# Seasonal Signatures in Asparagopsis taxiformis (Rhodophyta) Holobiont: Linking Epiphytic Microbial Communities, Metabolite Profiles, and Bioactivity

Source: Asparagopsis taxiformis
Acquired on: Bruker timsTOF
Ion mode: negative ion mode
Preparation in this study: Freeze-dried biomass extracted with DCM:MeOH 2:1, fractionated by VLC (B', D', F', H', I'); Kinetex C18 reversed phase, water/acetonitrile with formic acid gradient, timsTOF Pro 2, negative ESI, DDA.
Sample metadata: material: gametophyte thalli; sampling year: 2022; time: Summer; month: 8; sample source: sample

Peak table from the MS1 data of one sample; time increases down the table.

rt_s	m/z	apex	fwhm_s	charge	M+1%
22	143.9157	2.0e3	14	-	-
29	302.6806	2.6e3	10	-	-
31	458.8966	3.5e3	7	-	-
31	438.9896	3.5e3	9	-	-
31	220.9093	3.2e3	9	-	-
31	417.0076	2.6e3	9	-	-
31	436.9920	2.4e3	7	-	-
33	256.8142	3.4e3	7	-	-
33	314.7891	3.2e3	9	-	-
33	372.8234	3.2e3	19	-	-
33	302.7890	3.0e3	9	-	-
33	316.7877	2.5e3	7	-	-
35	348.6689	3.2e3	7	-	-
35	241.0181	3.0e3	7	-	-
35	486.0502	2.7e3	7	-	-
37	330.0235	3.2e3	9	-	-
37	284.9952	3.2e3	7	-	-
37	331.0196	2.9e3	7	-	-
37	234.9760	2.3e3	11	-	-
37	145.0165	1.8e3	14	-	-
38	220.9961	3.2e3	15	-	-
38	302.9893	2.8e3	7	-	-
38	340.6776	2.4e3	7	-	-
40	255.2332	1.8e3	58	-	-
42	388.6632	2.6e3	12	-	-
48	214.8938	2.7e3	18	-	-
48	309.8235	2.6e3	37	-	-
48	212.8963	1.8e3	22	-	-
49	227.8307	3.0e3	96	-	-
50	311.7452	1.7e3	31	-	-
50	404.7806	1.2e3	7	-	-
51	439.6473	3.0e3	38	-	-
53	224.8359	1.5e3	10	-	-
55	435.6524	2.3e3	55	-	-
55	258.8434	2.0e3	30	-	-
56	441.6453	1.3e3	15	-	-
70	220.9958	1.2e3	10	-	-
73	224.8362	1.5e3	10	-	-
76	112.9858	1.5e3	14	-	-
84	224.8359	1.5e3	47	-	-
94	531.6296	3.2e3	60	-	-
96	255.2333	1.5e3	42	-	-
97	404.7249	2.3e3	62	-	-
100	446.6405	1.4e3	38	-	-
108	444.6431	2.6e3	93	-	-
109	234.9760	1.6e3	30	-	-
115	166.8976	2.4e3	50	-	-
132	244.9319	2.4e3	30	-	-
140	322.8630	1.3e3	22	-	-
143	203.0236	1.4e3	9	-	-
144	172.8431	1.4e3	29	-	-
152	234.9764	1.3e3	28	-	-
156	264.9262	1.3e3	23	-	-
163	134.9236	1.8e3	52	-	-
166	334.8970	1.3e3	8	-	-
172	172.8432	1.2e3	17	-	-
176	246.9297	1.5e3	56	-	-
179	309.8238	1.2e3	9	-	-
192	312.9145	1.1e3	7	-	-
201	309.8237	1.2e3	16	-	-
211	116.9505	1.4e3	10	-	-
212	172.8430	1.5e3	7	-	-
215	255.2333	1.6e3	49	-	-
216	204.9137	1.7e3	14	-	-
218	134.9236	1.7e3	36	-	-
225	412.8517	1.5e3	24	-	-
226	414.8490	2.0e3	38	-	-
231	500.8164	1.2e3	10	-	-
232	346.8474	1.4e3	25	-	-
237	144.9756	1.9e3	80	-	-
237	255.2334	1.5e3	26	-	-
238	372.8235	2.5e3	37	-	-
242	359.7424	1.2e3	7	-	-
243	264.9261	1.6e3	40	-	-
243	116.9509	1.5e3	15	-	-
244	114.9345	1.2e3	8	-	-
245	182.8250	1.4e3	5	-	-
247	262.9077	1.7e3	122	-	-
249	288.8875	2.8e3	133	-	-
249	434.8444	2.1e3	98	-	-
250	306.8976	1.9e3	142	-	-
250	246.9300	1.8e3	115	-	-
251	406.7249	2.1e3	29	-	-
251	204.9708	1.2e3	11	-	-
254	156.9433	2.4e3	197	-	-
254	408.7226	1.3e3	7	-	-
258	114.9341	1.4e3	18	-	-
261	350.8707	1.8e3	91	-	-
270	184.8230	1.2e3	14	-	-
271	510.5869	2.3e3	11	-	-
271	508.5889	2.2e3	14	-	-
273	347.1244	1.2e3	9	-	-
277	182.8251	2.4e3	136	-	-
279	144.9756	1.3e3	37	-	-
281	489.8658	2.7e3	15	-	-
281	310.8784	1.9e3	31	-	-
282	416.8428	1.2e3	7	-	-
287	500.8152	1.5e3	55	-	-
287	204.9709	1.3e3	24	-	-
292	136.0406	2.0e3	11	-	-
